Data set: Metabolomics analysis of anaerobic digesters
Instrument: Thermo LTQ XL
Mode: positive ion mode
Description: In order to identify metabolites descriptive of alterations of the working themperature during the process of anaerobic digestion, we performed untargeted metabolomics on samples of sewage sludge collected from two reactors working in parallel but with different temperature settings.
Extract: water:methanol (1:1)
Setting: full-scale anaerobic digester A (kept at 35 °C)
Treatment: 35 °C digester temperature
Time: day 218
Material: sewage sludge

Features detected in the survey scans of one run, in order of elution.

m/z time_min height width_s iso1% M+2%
317.247 0.72 1.3e4 9 - -
482.367 0.72 1.2e4 5 - -
221.174 0.72 1.1e4 6 - -
279.216 0.72 1.0e4 6 - -
207.159 0.74 9.1e4 6 9 13
243.170 0.74 3.8e4 5 - -
244.227 0.74 3.5e4 4 - -
224.185 0.74 2.3e4 6 - -
208.154 0.74 1.7e4 4 - -
540.409 0.74 1.7e4 5 - -
452.394 0.74 1.5e4 7 42 -
266.196 0.74 1.0e4 5 - -
198.148 0.74 8.1e3 7 - -
438.378 0.75 3.8e4 6 24 -
249.169 0.75 2.6e4 5 - -
115.075 0.75 2.2e4 7 - -
295.120 0.75 1.9e4 4 - -
598.451 0.75 1.3e4 5 - -
271.151 0.75 1.1e4 4 - -
162.946 0.75 9.8e3 8 - -
424.362 0.77 6.6e4 4 - -
324.238 0.77 5.0e4 5 - -
286.237 0.77 4.7e4 4 - -
159.043 0.77 4.5e4 7 - -
231.159 0.77 3.2e4 7 - -
227.164 0.77 1.2e4 5 - -
329.193 0.77 1.0e4 5 - -
288.253 0.78 1.9e5 3 - -
144.982 0.78 1.2e5 5 - -
502.373 0.78 8.8e4 4 - -
382.280 0.78 4.5e4 5 - -
146.980 0.78 3.9e4 6 - -
440.321 0.78 3.6e4 5 25 -
498.363 0.78 3.6e4 7 - -
142.016 0.78 2.9e4 8 - -
396.331 0.78 2.3e4 4 - -
672.489 0.78 1.3e4 8 - -
111.066 0.78 1.0e4 7 - -
309.227 0.80 3.2e5 3 - -
482.404 0.80 6.4e4 5 - -
468.388 0.80 6.1e4 4 - -
273.167 0.80 4.8e4 4 - -
546.399 0.80 4.7e4 4 39 -
496.419 0.80 1.7e4 6 - -
196.169 0.80 1.4e4 10 - -
442.337 0.81 1.2e5 4 - -
558.420 0.81 1.0e5 3 - -
393.311 0.81 1.0e5 3 - -
193.143 0.81 9.3e4 3 - -
287.116 0.81 8.8e4 6 - -
616.462 0.81 8.5e4 3 - -
284.221 0.81 7.9e4 3 - -
297.242 0.81 6.6e4 4 - -
526.430 0.81 6.4e4 4 - -
295.226 0.81 5.2e4 4 - -
614.482 0.81 4.8e4 5 - -
570.456 0.81 4.7e4 5 - -
295.211 0.81 4.4e4 5 - -
389.251 0.81 4.4e4 3 - -
590.424 0.81 4.1e4 3 - -
732.548 0.81 4.1e4 3 - -
269.211 0.81 4.1e4 5 - -
447.292 0.81 2.8e4 3 - -
634.452 0.81 2.7e4 3 - -
237.169 0.81 2.7e4 4 - -
215.125 0.81 2.1e4 5 - -
226.180 0.81 1.8e4 4 - -
286.108 0.81 1.4e4 5 - -
289.200 0.81 1.3e4 5 - -
81.044 0.81 8.9e3 24 - -
324.069 0.83 5.8e4 8 - -
556.404 0.83 4.4e4 6 - -
244.190 0.83 4.2e4 4 - -
114.091 0.83 3.7e4 5 - -
585.425 0.83 2.9e4 3 - -
268.097 0.83 2.8e4 6 - -
118.086 0.83 2.6e4 13 - -
614.446 0.83 2.5e4 5 68 -
308.095 0.83 2.0e4 5 - -
246.206 0.83 1.9e4 12 - -
328.320 0.83 1.5e4 4 - -
289.161 0.83 1.2e4 11 - -
223.153 0.83 1.2e4 5 - -
66.149 0.83 1.0e4 6 - -
542.389 0.83 8.6e3 4 - -
300.289 0.84 8.2e4 4 - -
256.263 0.84 4.5e4 4 - -
316.284 0.84 3.0e4 4 - -
527.383 0.84 3.0e4 4 83 -
146.059 0.84 1.9e4 5 - -
302.269 0.84 1.6e4 7 - -
430.300 0.84 1.3e4 6 - -
342.248 0.84 1.2e4 4 - -
242.175 0.84 9.0e3 7 - -
406.202 0.86 1.8e5 7 25 -
326.378 0.86 4.4e4 5 - -
181.028 0.86 1.5e4 4 - -
101.071 0.87 4.0e4 13 - -
316.211 0.87 2.8e4 5 - -
165.109 0.87 1.9e4 11 - -
